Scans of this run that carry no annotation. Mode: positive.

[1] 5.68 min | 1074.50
204.0440 592
226.0286 355
241.9975 999
307.9427 796
309.9373 275
404.0178 455
487.0229 261
815.7798 223
907.1434 236
963.3855 243
963.9993 243
968.3757 487
977.9930 245
994.2059 247
998.3246 247
1007.1970 248
1011.3604 249
1053.1545 444
1055.3152 191
1057.4816 191
1057.9481 254
1058.4094 191
1059.2045 637
1062.2953 255
1063.4832 255
1065.3629 255
1066.7509 511
1070.0077 256

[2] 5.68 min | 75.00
51.0241 54
53.0018 135
53.0408 51
56.0499 114
58.8726 77
59.0497 999
60.0461 120
61.0386 289
65.0386 52
69.0431 226

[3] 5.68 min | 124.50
50.0154 49
51.0232 160
53.0389 93
55.0539 45
58.0650 114
59.0487 103
65.0382 107
70.0653 56
77.0388 559
78.0410 50
79.0532 96
91.0539 319
93.0692 140
100.0743 94
102.0478 57
103.0534 707
104.0570 139
118.0781 302
119.0796 76
120.0798 999
121.0287 51
121.0837 148
122.0963 77

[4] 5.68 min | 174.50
77.0373 79
79.0533 60
91.0529 65
93.0689 71
103.0531 239
104.0568 43
120.0797 999
121.0834 246
131.0492 65
166.0859 135

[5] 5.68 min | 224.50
91.0526 173
94.0638 241
110.0589 276
118.0636 372
120.0449 206
120.0793 574
121.0884 158
132.0444 172
136.0753 401
145.0743 166
146.0581 860
147.0604 193
149.0228 445
149.0573 131
150.0571 174
152.0693 999
153.0728 150
165.0545 186
166.0861 352
174.0529 325
192.0650 504
193.0689 180
205.1591 655
208.1324 148
209.0900 164
210.0483 559
211.1062 618
219.1735 152

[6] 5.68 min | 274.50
120.0820 83
140.0171 196
149.0242 999
150.0253 99
152.0716 101
166.0860 52
168.0661 43
182.0266 89
205.0861 81
208.0424 72
210.0504 42
226.0259 44
232.0294 131
248.0292 90
271.0750 71

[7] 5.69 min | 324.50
120.0792 481
121.0834 66
152.0688 664
153.0713 107
166.0849 999
167.0869 153
174.0490 49
182.0802 48
226.0231 46
241.9953 50
264.1223 49
292.1118 68
302.2043 55
309.0331 88
310.1264 251
311.1273 82
321.1387 49

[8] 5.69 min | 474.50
120.0794 471
147.0642 360
152.0699 135
166.0855 999
167.0870 153
207.0313 385
208.0366 144
210.0499 236
221.0813 411
226.0242 380
241.9971 184
281.0514 344
283.0405 117
291.9683 173
295.1008 217
341.0176 814
342.0183 267
343.0233 118
369.1197 367
371.1177 159
429.0857 416
430.0848 336
431.0868 199
445.1178 601
446.1229 312
447.1153 248
462.1479 157
471.0413 159

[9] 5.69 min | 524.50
120.0775 149
147.0656 278
164.9108 98
166.0856 538
182.0793 108
210.0509 122
221.0822 186
226.0211 247
241.9951 117
275.9855 91
281.0476 999
282.0514 154
283.0482 175
285.0390 95
291.9588 151
299.0638 123
326.9645 192
327.9704 117
341.0137 96
369.1138 162
373.0914 104
415.0333 282
416.0317 158
503.1080 199
504.1029 222
519.1344 197
520.1438 94
521.2300 103

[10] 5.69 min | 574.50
166.0842 999
167.0891 117
210.0454 386
221.0862 152
226.0210 307
241.9956 308
281.0460 117
291.9632 316
307.9361 358
309.9335 168
331.1667 174
372.0594 228
388.0382 226
391.0888 182
397.1069 591
398.1075 102
402.0673 114
413.0931 239
414.0994 155
496.1929 127
551.2286 179
552.1133 134
553.2620 104
558.1941 113
559.1341 233
560.1193 113
562.1880 128
569.1137 182

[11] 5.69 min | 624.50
204.0404 72
210.0503 86
221.0840 177
226.0258 150
241.9987 352
243.0021 85
267.0002 149
269.0264 92
281.0477 248
283.0545 82
291.9637 111
295.1068 72
307.9378 311
309.9399 83
355.0711 772
356.0692 350
357.0706 198
358.0809 69
372.0680 108
377.0811 74
418.0567 71
601.1458 73
610.1834 999
611.1810 816
612.1812 532
613.1924 208
614.1761 87
616.3503 78

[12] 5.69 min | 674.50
226.0244 944
227.9830 314
242.0004 946
267.9790 239
275.9941 347
281.0516 281
291.9677 376
307.9389 903
341.0184 872
342.0295 290
346.9789 271
355.0746 672
388.0432 248
402.0918 252
404.0172 780
406.0190 293
418.0503 342
427.0768 258
429.0959 999
430.0963 542
431.0878 281
432.0908 302
434.0323 589
584.1825 251
651.2241 265
663.0682 243
665.2988 486
670.0513 323

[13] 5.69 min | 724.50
210.0475 216
226.0257 845
241.9980 698
269.0301 211
291.9663 476
307.9393 999
308.9373 172
309.9410 391
388.0446 427
404.0071 342
471.0542 213
472.0300 178
479.0135 213
487.0108 283
489.0247 181
536.9743 213
570.9263 185
586.1229 187
600.1497 176
607.0944 190
616.1365 279
641.0334 156
650.1254 156
680.0607 160
702.3667 162
710.8205 163
716.0410 164
720.8331 192

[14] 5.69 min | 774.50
210.0449 70
226.0212 126
241.9961 325
267.9730 79
291.9617 130
307.9367 453
308.9380 85
309.9365 160
388.0388 130
404.0034 98
418.0442 92
429.0986 86
578.1371 83
590.0231 102
594.1264 84
600.1652 102
755.8073 76
756.0558 76
758.2474 411
758.4135 999
759.2272 278
759.4081 508
760.2191 335
760.3643 95
761.2213 133
765.1018 87
769.3589 153
770.2405 77

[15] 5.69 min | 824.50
226.0209 190
241.9960 725
291.9677 271
307.9372 999
309.9330 402
372.0642 244
404.0129 380
471.0325 618
538.9855 255
584.1840 229
594.1299 191
600.1552 232
633.7277 299
768.8224 217
790.1683 397
805.9553 401
810.3784 313
811.3558 402
812.7724 224
813.4167 403
813.9353 471
814.0371 448
814.3433 339
816.1417 314
816.8484 271
817.3818 248
821.9141 474
822.1073 248

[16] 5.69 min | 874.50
204.0409 311
242.0010 664
243.0041 265
243.9998 252
307.9390 999
600.1524 553
620.1110 281
695.9925 248
732.0806 458
784.4227 211
850.9758 220
853.3970 250
856.8854 276
857.1747 276
857.4559 220
858.2229 221
858.9801 942
860.0839 607
860.8668 221
861.0325 221
863.1321 332
865.7339 443
867.7088 277
868.3829 277
868.7241 222
870.1204 252
872.0405 278
872.8802 252

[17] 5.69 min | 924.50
226.0280 250
241.9946 436
269.0286 202
307.9339 999
309.9406 200
404.0014 333
471.0477 202
617.0447 204
668.0795 319
682.0767 215
757.2134 226
769.9897 228
790.9386 231
847.2804 239
901.0869 247
902.0256 560
903.1016 375
903.9888 247
904.1205 309
905.7390 248
908.0952 248
909.2587 343
911.1130 248
913.2261 311
914.6606 249
921.9186 437
922.0386 312
924.5103 250

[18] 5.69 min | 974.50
226.0294 133
241.9964 477
307.9344 693
309.9364 246
585.1489 149
665.0125 133
938.1765 252
944.3592 158
946.2523 239
950.9933 190
952.4310 127
953.0587 159
954.0443 127
954.3758 222
955.4260 223
956.9628 127
958.8804 145
960.7803 223
963.3341 128
964.0505 128
966.3272 999
967.3313 921
969.8560 320
970.0776 129
970.4630 320
971.1318 128
971.5983 323
971.8141 160

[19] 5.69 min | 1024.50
204.0387 493
241.9965 764
243.9914 188
285.0018 174
307.9384 999
309.9397 242
388.0376 269
404.0148 260
880.9124 203
941.7138 210
954.4543 211
1001.2435 486
1001.9139 486
1002.1822 216
1003.1212 216
1006.1068 325
1007.1239 271
1012.9675 380
1014.8651 218
1016.1342 218
1016.4673 218
1017.3680 218
1017.9672 436
1018.1880 218
1018.3091 330
1020.0950 436
1021.0469 218
1022.8302 164

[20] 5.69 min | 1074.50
204.0403 484
205.0378 257
226.0235 210
241.9963 730
307.9384 999
308.9528 278
309.9466 211
600.1898 194
678.5921 206
683.0286 207
683.9516 207
743.0033 216
879.0021 235
894.6718 237
1037.2385 573
1052.2789 513
1059.1620 195
1059.2397 322
1060.5099 515
1062.9752 258
1064.4720 194
1065.1475 194
1065.7534 194
1067.1830 194
1067.8293 195
1068.8419 194
1071.8276 294
1072.8789 259

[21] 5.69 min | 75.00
50.0164 42
53.0014 158
53.0363 68
55.0534 91
56.0483 208
59.0485 999
60.0443 110
61.0248 58
61.0373 61
65.0367 51
69.0427 143
70.0637 59
73.0684 44

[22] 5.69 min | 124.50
51.0219 184
53.0378 120
55.0531 74
56.0498 59
58.0640 122
59.0487 116
65.0376 139
70.0658 53
73.0641 61
77.0375 771
78.0409 54
79.0547 81
91.0534 382
93.0693 99
100.0757 223
102.0449 47
103.0537 829
104.0555 143
118.0866 253
119.0738 53
120.0810 999
121.0847 158
122.0945 56

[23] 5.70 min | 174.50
77.0372 72
79.0533 61
91.0533 67
93.0688 69
103.0529 199
104.0567 49
120.0802 999
121.0838 220
131.0503 50
166.0870 117

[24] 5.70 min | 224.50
91.0535 84
94.0651 139
110.0594 205
111.1168 76
118.0633 230
120.0437 86
120.0801 381
121.0830 94
132.0442 111
136.0741 215
146.0595 409
147.0639 109
149.0220 224
150.0553 80
152.0703 999
159.0667 128
165.0554 74
166.0846 193
174.0539 143
177.0534 73
192.0653 279
205.1582 272
209.0935 121
210.0491 236
211.0564 71
211.1060 327
219.1732 125
220.1794 108

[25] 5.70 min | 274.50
57.0680 41
120.0793 105
121.0286 65
140.0154 196
149.0230 999
150.0262 120
152.0693 155
166.0840 92
182.0275 110
205.0864 78
208.0448 65
210.0505 56
226.0295 42
232.0302 190
248.0271 108
250.0330 45
265.1604 57
271.0780 87

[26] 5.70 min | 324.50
110.0588 52
120.0800 664
121.0818 93
152.0708 723
153.0720 67
165.0536 49
166.0862 999
167.0884 117
174.0505 48
210.0502 44
292.1182 73
302.2061 53
309.0325 45
310.1289 208
311.1295 61
321.1423 46
322.1402 41

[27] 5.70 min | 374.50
73.0463 98
108.0431 81
120.0800 416
149.0217 318
166.0856 631
167.0332 77
182.0795 999
183.0852 102
188.0690 383
199.9255 140
209.0882 124
210.0473 532
211.0564 78
226.0217 200
241.9956 149
252.0701 76
266.9985 218
268.9935 104
281.0495 106
351.1501 126
353.1608 81
355.0684 313
356.0778 177
357.0746 82
366.0586 532
367.1544 95
371.1013 245
372.0796 169

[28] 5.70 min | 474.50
120.0784 264
147.0642 281
152.0666 104
166.0851 999
207.0304 204
210.0508 283
221.0827 384
222.0825 126
223.0738 135
226.0230 487
241.9976 238
281.0477 238
291.9641 250
295.1003 334
296.0992 107
307.9358 156
341.0171 708
342.0192 323
343.0169 135
369.1225 271
370.1249 147
429.0863 523
430.0822 201
431.0890 175
445.1174 743
446.1185 386
447.1194 200
462.1405 114

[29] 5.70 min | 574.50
120.0824 144
166.0864 999
167.0893 104
210.0497 340
221.0836 101
226.0246 342
242.0000 152
291.9680 190
307.9450 250
309.9338 83
355.0911 101
359.1261 85
372.0613 209
373.0799 83
388.0426 290
391.0935 147
397.1079 321
404.0227 140
407.0636 128
415.0952 129
429.0685 102
534.1915 83
551.2216 122
552.2047 240
554.9761 95
556.2223 127
558.3255 117
560.1359 85

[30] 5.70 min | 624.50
147.0683 69
210.0533 80
221.0848 223
226.0259 143
241.9989 264
267.0006 227
275.9930 94
281.0488 191
291.9658 202
295.1043 101
307.9382 215
355.0708 836
356.0700 192
357.0704 247
359.9026 80
372.0672 126
388.0480 104
400.9884 114
455.0677 80
463.0606 68
471.0377 128
577.1282 80
609.7379 107
610.1890 999
611.1887 810
612.1828 501
613.1986 183
614.1785 224

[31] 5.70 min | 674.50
204.0407 157
210.0502 175
221.0802 202
226.0251 446
241.9977 671
243.9942 160
275.9932 170
291.9614 609
307.9388 999
308.9435 136
309.9377 329
341.0158 223
355.0704 207
372.0699 226
388.0374 382
418.0471 201
429.0846 272
430.0857 212
435.0634 206
479.0199 143
570.9882 183
656.0858 241
658.0966 243
658.3047 167
666.0991 197
668.0532 209
670.6603 150
672.9606 169

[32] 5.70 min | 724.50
210.0456 198
226.0226 298
241.9982 658
291.9629 329
296.0674 129
307.9364 999
308.9456 130
309.9386 273
350.0889 208
361.8879 177
402.0773 124
418.0510 126
487.0157 219
575.1113 148
584.1927 179
600.1529 259
649.0468 300
665.0198 127
701.1024 180
704.9290 262
708.0859 131
708.2061 131
708.9805 164
709.8882 149
710.0312 149
716.0485 165
717.1259 297
718.0944 231

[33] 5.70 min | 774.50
204.0419 136
226.0251 152
241.9948 210
281.0468 134
291.9615 157
307.9398 560
309.9320 146
341.0264 96
388.0327 224
429.0938 101
529.9843 84
595.1423 104
696.0596 121
752.3132 117
753.9177 217
757.3377 151
758.2222 475
758.3319 153
758.4134 999
759.0098 127
759.2177 212
759.4154 516
760.2234 219
760.2746 93
760.4202 101
761.2057 211
767.1899 102
770.3947 162

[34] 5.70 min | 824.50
204.0401 152
226.0254 160
241.9973 235
269.9890 131
291.9676 137
307.9372 999
355.0631 134
388.0356 201
404.0098 188
434.0217 175
487.0132 146
602.1129 196
620.9407 133
737.9576 192
800.7630 189
800.9905 200
802.9264 200
803.3586 200
804.1393 189
804.3877 125
807.0860 152
810.6963 190
811.1306 190
814.0009 151
814.9498 201
817.1392 277
820.8729 202
821.4070 139

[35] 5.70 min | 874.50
112.8958 190
204.0449 140
226.0250 121
241.9953 501
275.9867 133
291.9683 217
307.9358 999
308.9462 142
309.9399 172
404.0102 116
465.0634 222
528.9787 132
530.0101 211
552.9531 215
581.0192 110
584.1721 166
594.1402 307
600.1541 254
630.9294 115
691.1501 120
696.9391 121
705.0528 121
738.9823 124
754.1776 126
776.7840 127
856.3893 134
858.3659 134
864.4006 135

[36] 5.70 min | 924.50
241.9946 126
307.9403 495
497.2001 118
553.9598 115
594.2086 146
611.2282 322
612.2346 139
723.2555 219
740.2892 979
741.2828 537
852.3130 124
853.2761 143
869.3312 999
870.3274 417
871.3666 124
903.2078 159
905.7476 105
906.2576 212
907.2612 105
908.0952 148
908.9166 127
910.3237 202
913.0981 106
913.8493 160
914.3588 96
915.9082 106
919.1014 212
921.0706 149

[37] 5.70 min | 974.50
241.9971 85
307.9344 219
309.9402 43
741.2750 46
869.3368 92
944.3673 179
945.3444 72
951.2855 55
966.3375 999
967.3417 539
968.3423 157
968.4537 53
969.3387 74

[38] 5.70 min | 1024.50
204.0397 358
241.9981 391
291.9651 226
307.9375 999
309.9335 174
404.0197 225
584.1757 239
887.9597 156
934.1019 160
953.9308 162
968.6601 204
1000.7610 166
1001.8782 290
1003.3494 332
1003.4030 332
1003.7296 166
1003.8012 166
1003.8997 166
1004.3038 857
1005.2615 544
1010.0346 125
1010.2961 356
1011.3051 208
1013.3136 250
1014.8336 125
1015.7561 167
1018.3907 125
1021.2049 126

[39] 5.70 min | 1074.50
112.8944 157
204.0461 150
226.0276 173
241.9999 377
307.9411 999
309.9400 260
434.0197 196
824.9604 120
848.3989 122
1009.8147 133
1052.6884 137
1054.8962 306
1058.4954 136
1058.7343 136
1060.1776 170
1060.2972 170
1060.9839 155
1061.7140 307
1063.8871 137
1066.4819 205
1068.9183 103
1070.2023 103
1070.4148 274
1070.9749 240
1071.8430 171
1072.8187 103

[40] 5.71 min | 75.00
51.0229 58
53.0027 197
53.0387 62
55.0538 181
56.0505 583
57.0349 53
57.0540 57
59.0490 999
60.0459 123
61.0366 130
65.0378 102
69.0449 135
72.0465 45
72.0808 93

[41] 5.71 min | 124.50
50.0164 45
51.0234 142
53.0396 102
55.0550 47
56.0496 106
58.0661 130
59.0496 110
65.0390 110
77.0393 677
78.0414 69
79.0541 68
91.0548 297
92.0583 44
93.0698 77
100.0767 356
102.0472 50
103.0547 686
104.0574 60
118.0668 77
118.0849 169
119.0727 51
120.0816 999
121.0305 51
121.0843 140
122.0947 89

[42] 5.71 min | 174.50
77.0374 85
79.0537 71
91.0533 86
93.0692 74
103.0531 264
104.0561 57
107.0496 46
120.0800 999
121.0837 250
131.0500 66
149.0605 40
166.0877 154

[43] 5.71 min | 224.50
91.0525 66
94.0636 80
110.0582 230
118.0637 111
120.0446 87
120.0791 189
121.0279 66
128.0492 62
129.0689 68
132.0420 75
136.0748 133
145.0743 70
145.0993 69
146.0584 240
149.0222 153
149.0575 57
152.0689 999
153.0709 108
159.0652 60
166.0840 125
174.0543 78
181.0970 56
192.0650 168
205.1573 230
209.0923 70
210.0479 201
211.1068 194
220.1821 82

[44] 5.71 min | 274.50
120.0815 127
121.0283 47
137.0454 44
140.0170 219
149.0238 999
150.0276 121
152.0709 160
166.0334 41
166.0859 98
182.0262 59
196.0354 46
205.0870 81
208.0430 53
210.0501 54
232.0277 178
234.0285 46
248.0312 59
254.0100 47
271.0726 57

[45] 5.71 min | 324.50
120.0804 626
121.0844 65
152.0708 639
153.0728 87
165.0542 41
166.0864 999
167.0887 147
174.0531 44
226.0219 42
292.1203 54
302.2071 80
307.9417 67
309.0332 55
310.1292 216
311.1294 80
316.1672 45
321.1396 65

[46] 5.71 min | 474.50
120.0788 147
147.0630 155
166.0839 720
210.0484 161
221.0815 347
223.0806 119
226.0203 344
241.9933 112
281.0490 130
291.9600 135
295.1015 212
307.9398 142
341.0164 540
342.0131 147
343.0172 123
369.1172 463
370.1169 140
429.0854 608
430.0836 309
431.0796 217
445.1184 999
446.1142 580
447.1101 422
455.0908 112
459.1702 143
461.1786 116
462.1453 137
472.6776 124

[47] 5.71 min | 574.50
120.0818 139
166.0871 999
210.0489 190
221.0880 88
226.0254 252
227.9817 74
242.0009 144
291.9681 397
307.9404 448
309.9513 82
331.1609 122
364.1548 89
372.0750 134
388.0587 66
391.0996 112
397.1111 396
398.1260 160
407.0674 114
413.0827 68
418.0600 68
540.1763 71
551.2142 133
553.1753 247
555.2735 109
556.2832 85
558.2369 249
567.2077 92
568.9466 111

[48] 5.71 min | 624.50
210.0478 137
221.0832 207
226.0203 101
241.9967 160
266.9953 102
267.9955 71
275.9909 134
281.0491 132
285.0017 60
291.9678 198
307.9370 388
309.9329 73
355.0702 595
356.0710 225
357.0687 100
371.0978 68
400.9781 64
402.9845 77
457.0169 124
463.0594 69
479.0215 67
594.1581 59
607.2969 55
610.1857 999
611.1836 543
612.1768 456
613.1773 247
614.1697 56

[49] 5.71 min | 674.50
166.0865 145
210.0506 132
221.0839 117
226.0204 219
241.9947 337
275.9925 110
291.9615 277
307.9358 999
309.9325 272
341.0183 270
355.0675 227
357.0591 172
377.8849 121
388.0338 213
405.9951 133
418.0529 127
427.0489 137
429.0865 465
430.0910 129
432.0829 163
479.0304 126
513.9949 149
559.1348 118
594.1271 161
626.9175 165
657.0580 169
661.0629 213
672.0494 107

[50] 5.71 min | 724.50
226.0244 163
241.9992 224
291.9639 196
307.9389 999
309.9403 191
371.1264 100
372.0586 94
388.0429 135
404.0158 99
418.0515 93
434.0421 136
459.0155 126
470.9699 85
479.0270 144
560.0230 92
662.0157 84
703.0967 121
707.9739 156
712.0197 104
713.2745 87
715.8717 70
716.1022 192
716.3457 70
718.0047 123
718.1481 122
720.8869 105
721.3079 122
722.1577 70

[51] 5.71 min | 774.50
241.9989 107
307.9436 472
309.9390 86
429.0958 77
435.0751 92
594.1431 78
600.1428 84
670.0886 76
750.7652 128
752.0274 107
753.3394 81
754.7446 148
755.2724 94
758.2272 361
758.2831 76
758.4170 999
759.1039 122
759.2410 374
759.4153 327
759.4524 116
760.2345 353
761.2299 176
761.9192 149
762.1927 305
765.0856 82
765.9781 75
767.6611 82
772.3132 75

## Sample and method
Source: Homo sapiens
Instrument: TripleTOF 5600+
Material: serum
Clinical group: NASH without carcinoma
Method: SWATH positive mode
Study: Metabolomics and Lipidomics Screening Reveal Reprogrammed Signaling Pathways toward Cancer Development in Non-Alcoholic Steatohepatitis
